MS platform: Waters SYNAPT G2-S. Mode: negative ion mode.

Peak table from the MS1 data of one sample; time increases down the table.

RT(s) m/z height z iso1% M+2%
502 493.293 5.2e2 - - -
502 693.466 5.0e2 - - -
502 504.308 4.7e2 - - -
503 844.686 1.3e3 1 69 -
503 593.255 1.2e3 - - -
503 829.578 1.0e3 - - -
503 955.533 9.7e2 1 40 -
503 872.716 9.4e2 - - -
503 524.235 9.3e2 - - -
503 830.669 8.3e2 - - -
503 625.196 8.2e2 - - -
503 438.261 6.2e2 - - -
503 280.621 5.2e2 - - -
503 468.275 4.7e2 - - -
503 716.518 4.4e2 - - -
503 483.235 4.2e2 - - -
503 529.313 3.9e2 - - -
503 570.282 3.6e2 - - -
504 629.293 1.5e3 1 44 -
504 735.246 1.1e3 - - -
504 522.370 1.0e3 - - -
504 193.086 6.7e2 - - -
504 435.204 6.6e2 - - -
504 315.624 5.5e2 - - -
504 949.513 5.0e2 - - -
504 683.332 4.8e2 - - -
504 668.618 4.1e2 - - -
505 227.202 7.5e2 - - -
505 377.196 3.4e2 - - -
507 206.898 1.3e3 - - -
507 906.563 8.6e2 - - -
507 807.388 4.9e2 - - -
507 607.288 3.6e2 - - -
507 561.323 3.0e2 - - -
508 799.665 9.5e2 - - -
508 566.345 9.1e2 - - -
508 617.229 7.4e2 - - -
508 317.133 6.8e2 - - -
508 682.632 6.0e2 - - -
508 517.256 5.7e2 - - -
